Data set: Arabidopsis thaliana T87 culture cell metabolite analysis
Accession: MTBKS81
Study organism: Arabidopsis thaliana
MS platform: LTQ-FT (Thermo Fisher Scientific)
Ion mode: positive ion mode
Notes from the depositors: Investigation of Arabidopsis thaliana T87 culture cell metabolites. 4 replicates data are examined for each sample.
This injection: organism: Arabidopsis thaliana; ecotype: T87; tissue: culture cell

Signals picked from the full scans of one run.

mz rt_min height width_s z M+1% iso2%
332.283 45.44 1.0e4 13 - - -
576.412 45.44 5.5e3 10 - - -
337.238 45.46 5.4e3 9 - - -
207.159 45.46 3.8e3 16 - - -
381.266 45.46 2.8e3 11 - - -
332.275 45.48 2.2e4 9 - - -
620.438 45.48 6.3e3 5 - - -
353.209 45.48 4.1e3 7 - - -
381.261 45.49 3.8e4 12 - - -
703.511 45.49 1.0e4 13 - - -
512.274 45.49 6.0e3 22 - - -
381.255 45.49 5.9e3 12 - - -
376.306 45.51 4.6e4 12 1 24 -
229.141 45.52 4.9e3 11 - - -
708.490 45.54 5.9e3 26 - - -
664.465 45.54 4.4e3 6 - - -
404.337 45.57 1.3e4 11 - - -
953.430 45.57 6.0e3 7 - - -
597.305 45.59 6.5e3 10 - - -
250.209 45.59 4.0e3 20 - - -
224.185 45.60 4.6e3 15 - - -
710.482 45.62 4.9e3 5 - - -
391.284 45.67 6.7e3 19 - - -
223.470 45.70 4.8e3 9 - - -
728.524 45.71 8.8e3 17 - - -
708.467 45.71 6.3e3 37 - - -
267.236 45.71 4.8e3 11 - - -
333.279 45.71 4.3e3 9 - - -
360.306 45.71 4.1e3 17 - - -
294.264 45.73 7.9e3 9 - - -
703.511 45.73 6.7e3 13 - - -
360.311 45.74 2.2e4 10 - - -
337.231 45.74 1.7e4 12 - - -
332.275 45.76 2.0e4 11 - - -
730.540 45.76 8.9e3 5 - - -
437.194 45.78 1.3e4 15 - - -
420.332 45.79 5.5e3 6 - - -
266.233 45.81 2.1e4 10 - - -
704.524 45.81 1.8e4 62 - - -
713.512 45.81 9.7e3 8 - - -
294.264 45.82 6.1e3 12 - - -
381.261 45.84 4.1e4 14 1 23 -
404.337 45.84 1.4e4 8 - - -
376.300 45.84 1.1e4 9 - - -
337.238 45.84 7.0e3 13 - - -
686.485 45.87 1.1e4 16 - - -
381.256 45.87 8.1e3 17 - - -
709.480 45.89 1.2e4 50 - - -
229.141 45.89 6.1e3 13 - - -
712.500 45.89 6.1e3 17 - - -
223.466 45.89 4.5e3 5 - - -
682.325 45.93 1.8e4 9 1 50 -
673.421 45.96 1.4e4 8 - - -
688.500 45.98 9.9e3 8 - - -
533.339 45.98 8.5e3 4 - - -
532.384 45.98 8.5e3 6 - - -
655.391 46.00 3.0e4 10 - - -
672.418 46.01 3.9e4 10 - - -
791.955 46.01 3.5e4 13 - - -
1186.734 46.03 3.3e4 9 1 78 -
257.658 46.03 1.2e4 9 - - -
523.822 46.04 1.3e4 11 - - -
1305.772 46.06 3.0e4 10 1 111 -
350.536 46.06 2.7e4 6 3 46 -
268.650 46.06 2.0e4 18 2 44 -
1169.706 46.06 1.5e4 4 - - -
248.654 46.06 1.3e4 12 - - -
262.902 46.06 1.1e4 10 - - -
269.152 46.06 5.5e3 7 - - -
515.311 46.07 4.4e4 13 1 27 -
268.652 46.07 3.4e4 18 2 27 -
350.538 46.07 3.1e4 14 - - -
1049.611 46.07 2.9e4 10 - - -
266.173 46.07 2.8e4 14 2 38 -
248.656 46.07 2.5e4 12 - - -
257.661 46.07 2.1e4 13 - - -
678.377 46.07 1.8e4 15 - - -
248.653 46.07 1.5e4 14 - - -
348.885 46.07 1.3e4 13 - - -
348.889 46.07 1.1e4 11 - - -
791.453 46.09 3.9e4 13 1 53 -
534.296 46.09 3.4e4 8 - - -
353.264 46.09 3.2e4 13 - - -
514.819 46.09 3.2e4 10 - - -
525.817 46.09 2.4e4 16 - - -
523.325 46.09 2.3e4 12 2 61 -
1313.760 46.09 2.0e4 7 2 124 -
1030.597 46.09 2.0e4 10 - - -
1047.698 46.09 1.6e4 13 - - -
248.657 46.09 1.4e4 13 - - -
262.905 46.09 1.3e4 11 - - -
514.809 46.09 1.1e4 7 - - -
799.439 46.10 1.8e4 5 - - -
523.340 46.10 1.7e4 8 2 55 -
1082.544 46.10 1.7e4 10 - - -
350.876 46.10 1.3e4 9 - - -
1052.683 46.10 1.2e4 9 - - -
523.320 46.10 1.1e4 14 - - -
514.825 46.10 1.0e4 11 - - -
348.891 46.10 8.5e3 10 - - -
266.176 46.12 2.9e4 13 2 43 -
1067.593 46.12 2.5e4 15 - - -
1057.096 46.12 2.2e4 6 2 80 -
266.171 46.12 2.2e4 17 2 55 -
1083.556 46.12 2.0e4 7 - - -
1050.115 46.12 1.9e4 8 - - -
532.365 46.12 1.3e4 13 - - -
1306.273 46.13 3.7e4 8 - - -
534.355 46.13 3.7e4 11 - - -
553.278 46.13 3.5e4 16 - - -
350.540 46.13 2.6e4 12 3 42 -
523.833 46.13 2.6e4 14 - - -
499.318 46.13 2.3e4 5 - - -
350.873 46.13 2.0e4 11 - - -
526.319 46.13 1.8e4 14 - - -
268.649 46.13 1.8e4 17 - - -
257.663 46.13 1.1e4 14 - - -
1051.710 46.13 9.0e3 7 - - -
263.154 46.13 8.8e3 5 - - -
1029.594 46.15 2.8e4 10 - - -
350.543 46.15 2.0e4 11 - - -
1113.588 46.15 1.4e4 7 - - -
517.329 46.15 1.3e4 10 - - -
350.546 46.15 1.2e4 7 - - -
257.659 46.15 1.2e4 13 - - -
1212.751 46.16 4.1e4 11 - - -
537.312 46.16 4.0e4 19 1 34 -
681.407 46.16 3.9e4 20 1 60 -
533.360 46.16 1.7e4 13 - - -
1051.679 46.18 1.7e4 14 - - -
534.296 46.18 1.2e4 6 - - -
271.189 46.19 2.2e4 8 - - -
268.654 46.19 1.8e4 18 - - -
951.510 46.19 1.8e4 6 - - -
532.390 46.19 6.6e3 8 - - -
1213.755 46.21 2.8e4 12 - - -
437.194 46.26 1.4e4 10 - - -
698.412 46.26 8.4e3 11 - - -
663.396 46.28 1.1e4 13 - - -
703.389 46.32 4.1e4 23 1 37 -
271.188 46.32 3.4e4 76 - - -
381.261 46.32 1.3e4 10 - - -
376.306 46.32 1.0e4 12 - - -
519.353 46.33 5.8e3 9 - - -
294.264 46.33 5.6e3 12 - - -
703.368 46.33 5.6e3 11 - - -
664.464 46.35 7.1e3 14 - - -
708.490 46.35 5.6e3 18 - - -
266.232 46.36 2.7e4 30 - - -
699.437 46.36 1.9e4 21 - - -
698.448 46.38 3.9e3 6 - - -
687.497 46.41 2.6e4 231 - - -
520.340 46.46 1.2e4 15 - - -
644.592 46.46 4.8e3 16 - - -
224.185 46.46 4.7e3 17 - - -
733.479 46.49 5.7e3 20 - - -
687.477 46.49 2.7e3 10 - - -
576.412 46.51 4.8e3 15 - - -
730.540 46.51 4.7e3 7 - - -
512.273 46.52 5.0e3 6 - - -
532.385 46.54 3.5e3 7 - - -
249.206 46.56 2.5e4 44 - - -
704.524 46.56 1.9e4 28 - - -
707.463 46.57 1.4e4 27 - - -
703.512 46.57 8.3e3 17 - - -
272.191 46.57 6.1e3 17 - - -
709.479 46.59 1.4e4 25 1 40 -
229.141 46.59 5.8e3 7 - - -
729.444 46.59 3.9e3 11 - - -
575.504 46.62 3.2e3 7 - - -
666.604 46.63 6.0e3 21 - - -
705.527 46.65 8.9e3 18 - - -
207.159 46.65 5.0e3 8 - - -
271.189 46.67 2.2e4 11 - - -
643.589 46.67 1.1e4 9 - - -
337.235 46.67 5.6e3 4 - - -
332.280 46.68 7.7e3 4 - - -
791.955 46.75 2.0e4 11 - - -
269.154 46.75 1.1e4 9 - - -
1221.779 46.76 1.4e4 15 - - -
1223.795 46.76 1.3e4 14 - - -
599.275 46.76 9.2e3 19 - - -
350.535 46.76 8.3e3 11 3 92 -
1051.651 46.78 2.6e4 11 - - -
553.278 46.78 2.5e4 17 - - -
497.312 46.78 2.2e4 13 - - -
534.798 46.78 2.0e4 8 - - -
533.340 46.78 1.8e4 7 - - -
534.296 46.78 1.7e4 9 - - -
953.429 46.78 1.4e4 11 - - -
515.311 46.79 3.2e4 13 1 32 -
525.802 46.79 2.8e4 6 2 64 -
791.453 46.79 2.8e4 10 - - -
523.332 46.79 2.4e4 9 2 68 -
266.173 46.79 1.7e4 8 2 51 -
257.662 46.79 1.4e4 15 - - -
523.324 46.79 1.4e4 7 2 52 -
526.299 46.79 1.2e4 10 2 61 -
1049.610 46.79 1.1e4 8 - - -
713.512 46.79 9.6e3 18 - - -
1216.824 46.79 9.1e3 7 - - -
514.819 46.79 8.6e3 6 - - -
262.904 46.79 7.8e3 8 - - -
532.328 46.79 4.9e3 7 - - -
1109.578 46.81 1.6e4 15 - - -
1067.591 46.81 1.6e4 8 1 60 -
350.540 46.81 1.5e4 10 3 61 -
266.171 46.81 1.3e4 13 - - -
350.542 46.81 1.2e4 7 3 74 -
1083.554 46.81 9.5e3 7 - - -
1053.660 46.81 7.1e3 8 - - -
268.652 46.82 3.5e4 15 2 31 -
525.802 46.82 3.2e4 6 2 56 -
353.264 46.82 1.9e4 8 - - -
257.661 46.82 1.7e4 8 - - -
268.649 46.82 1.7e4 14 - - -
350.872 46.82 1.1e4 6 - - -
1222.786 46.82 9.5e3 15 - - -
257.659 46.82 9.4e3 14 - - -
523.340 46.82 7.7e3 9 - - -
526.311 46.84 4.4e4 11 2 39 -
266.174 46.84 3.1e4 14 2 25 -
268.650 46.84 2.0e4 16 2 53 -
268.654 46.84 1.8e4 16 - - -
525.817 46.84 1.8e4 10 2 57 -
266.176 46.84 1.7e4 17 2 46 -
350.538 46.84 1.6e4 11 3 55 -
1049.110 46.84 1.5e4 8 - - -
1224.797 46.85 1.2e4 11 - - -
532.321 46.85 4.8e3 6 - - -
534.296 46.87 9.6e3 8 - - -
249.206 46.88 2.1e4 7 - - -
539.311 46.88 2.0e4 16 - - -
532.372 46.88 4.3e3 16 - - -
532.388 46.90 4.8e3 14 - - -
1110.583 46.91 7.3e3 9 - - -
664.464 46.93 6.9e3 8 - - -
266.176 46.96 5.5e3 9 - - -
266.233 47.01 1.7e4 5 - - -
733.478 47.01 6.6e3 7 - - -
712.500 47.01 6.5e3 81 - - -
512.274 47.04 7.2e3 14 - - -
294.264 47.06 4.0e3 7 - - -
685.461 47.06 4.0e3 26 - - -
437.194 47.11 2.1e4 13 1 35 -
391.285 47.11 5.1e3 21 - - -
437.186 47.11 4.7e3 7 - - -
529.300 47.13 4.4e3 10 - - -
250.209 47.15 4.6e3 11 - - -
699.437 47.17 1.8e4 12 - - -
731.460 47.18 4.1e3 12 - - -
539.211 47.23 1.2e4 10 - - -
534.255 47.23 1.1e4 10 - - -
698.413 47.23 6.2e3 10 - - -
729.445 47.23 6.2e3 8 - - -
349.217 47.23 4.0e3 11 - - -
681.407 47.25 2.5e4 12 1 36 -
507.273 47.25 5.9e3 11 - - -
666.604 47.26 7.5e3 12 - - -
229.140 47.26 4.0e3 5 - - -
912.360 47.28 2.2e4 11 1 49 -
519.353 47.28 5.3e3 7 - - -
456.684 47.29 3.6e4 13 2 63 -
575.504 47.29 4.3e3 15 - - -
934.342 47.29 4.3e3 6 - - -
513.304 47.33 2.3e4 13 - - -
508.349 47.33 1.6e4 11 - - -
456.676 47.33 5.5e3 10 2 73 -
266.233 47.34 1.7e4 5 - - -
644.592 47.34 4.9e3 12 - - -
705.384 47.37 5.7e3 19 - - -
627.336 47.39 1.3e4 12 - - -
622.381 47.39 1.3e4 14 - - -
997.767 47.39 6.0e3 13 - - -
532.385 47.39 4.8e3 9 - - -
207.159 47.39 3.6e3 10 - - -
509.352 47.39 3.0e3 4 - - -
272.191 47.44 4.7e3 24 - - -
520.341 47.47 1.1e4 23 - - -
224.185 47.47 6.4e3 23 - - -
576.412 47.50 5.2e3 15 - - -
249.206 47.52 2.3e4 94 - - -
714.516 47.52 3.0e3 5 - - -
708.491 47.54 7.6e3 13 - - -
512.273 47.54 4.9e3 21 - - -
267.235 47.55 3.8e3 22 - - -
685.462 47.55 3.0e3 37 - - -
711.539 47.57 3.7e3 9 - - -
249.208 47.58 3.4e3 10 - - -
1000.786 47.60 3.9e3 4 - - -
513.304 47.63 4.1e3 10 - - -
250.209 47.65 4.7e3 14 - - -
271.190 47.65 3.5e3 15 - - -
267.237 47.65 3.3e3 6 - - -
224.186 47.66 2.9e3 9 - - -
207.159 47.68 3.8e3 28 - - -
532.385 47.73 4.8e3 11 - - -
737.409 47.74 3.8e3 19 - - -
272.191 47.76 4.6e3 23 - - -
999.783 47.78 5.9e3 13 - - -
294.264 47.78 4.4e3 7 - - -
707.442 47.79 3.6e3 14 - - -
223.470 47.79 3.4e3 13 - - -
229.141 47.81 5.4e3 12 - - -
644.591 47.81 3.9e3 16 - - -
702.487 47.81 3.0e3 23 - - -
573.489 47.83 5.7e3 15 - - -
714.517 47.84 4.2e3 11 - - -
223.467 47.87 3.4e3 8 - - -
266.234 47.89 8.2e3 9 - - -
752.517 47.95 4.3e3 15 - - -
687.477 47.95 2.1e3 7 - - -
707.442 47.97 2.1e3 12 - - -
294.264 48.00 4.6e3 15 - - -
428.337 48.00 3.8e3 14 - - -
755.461 48.04 3.9e3 19 - - -
711.541 48.05 4.2e3 26 - - -
391.285 48.10 5.5e3 17 - - -
250.209 48.10 4.0e3 22 - - -
513.291 48.12 2.1e3 7 - - -
223.469 48.13 3.5e3 10 - - -
704.502 48.13 3.2e3 12 - - -
508.348 48.15 8.1e3 11 - - -
272.191 48.17 5.4e3 15 - - -
207.159 48.17 3.3e3 10 - - -
513.304 48.18 1.0e4 13 - - -
575.503 48.18 3.8e3 11 - - -
714.516 48.25 4.3e3 18 - - -
267.236 48.26 4.4e3 32 - - -
687.477 48.26 3.1e3 8 - - -
532.385 48.28 5.1e3 26 - - -
266.234 48.31 1.2e4 8 - - -
711.497 48.33 1.4e4 146 - - -
688.500 48.33 1.1e4 56 - - -
667.608 48.33 2.9e3 7 - - -
271.188 48.34 2.8e4 43 - - -
643.588 48.36 1.1e4 53 1 46 -
428.338 48.36 2.5e3 5 - - -
229.141 48.38 4.3e3 13 - - -
512.273 48.39 5.1e3 25 - - -
207.159 48.39 4.8e3 12 - - -
250.209 48.41 3.9e3 14 - - -
272.192 48.41 3.3e3 11 - - -
294.263 48.42 4.1e3 11 - - -
734.482 48.46 4.3e3 19 - - -
752.517 48.46 4.2e3 16 - - -
391.285 48.47 5.1e3 28 - - -
223.469 48.50 4.0e3 14 - - -
272.191 48.52 5.6e3 32 - - -
576.412 48.52 5.1e3 47 - - -
267.236 48.52 4.3e3 15 - - -
667.608 48.54 3.4e3 11 - - -
730.448 48.55 3.8e3 16 - - -
685.462 48.59 3.1e3 29 - - -
953.428 48.60 4.3e3 11 - - -
271.188 48.62 2.7e4 4 - - -
391.285 48.63 4.6e3 11 - - -
351.254 48.63 3.3e3 8 - - -
1024.785 48.63 3.0e3 7 - - -
735.495 48.65 6.3e3 34 - - -
224.185 48.65 5.3e3 20 - - -
685.482 48.68 2.5e4 232 - - -
249.209 48.70 2.7e3 4 - - -
267.236 48.71 3.8e3 19 - - -
707.442 48.71 3.1e3 17 - - -
271.188 48.75 2.7e4 23 - - -
428.338 48.76 3.4e3 14 - - -
294.264 48.80 4.3e3 26 - - -
625.248 48.81 4.6e3 6 - - -
731.461 48.85 7.5e3 31 1 35 -
573.488 48.86 5.0e3 27 - - -
731.544 48.86 4.3e3 9 - - -
575.504 48.88 5.2e3 11 - - -
428.338 48.88 3.7e3 19 - - -
266.232 48.89 1.9e4 79 - - -
714.517 48.89 3.7e3 7 - - -
685.495 48.89 2.4e3 9 - - -
729.445 48.93 7.7e3 46 - - -
391.285 48.94 5.6e3 19 - - -
1023.780 49.01 4.2e3 10 - - -
351.254 49.02 2.9e3 7 - - -
728.500 49.02 2.2e3 7 - - -
666.604 49.04 9.3e3 12 - - -
853.457 49.06 3.4e3 9 - - -
733.479 49.07 1.2e4 35 - - -
250.209 49.07 4.8e3 9 - - -
704.503 49.07 4.6e3 12 - - -
620.438 49.09 7.5e3 22 - - -
229.141 49.09 3.9e3 22 - - -
224.185 49.09 3.4e3 14 - - -
687.476 49.09 3.2e3 12 - - -
685.462 49.09 2.1e3 8 - - -
731.543 49.10 4.7e3 5 - - -
730.447 49.10 4.2e3 6 - - -
249.206 49.12 2.3e4 21 - - -
734.483 49.13 5.3e3 31 - - -
729.527 49.15 7.2e3 32 - - -
553.299 49.15 5.5e3 8 - - -
664.464 49.16 7.8e3 23 - - -
644.592 49.18 5.8e3 7 - - -
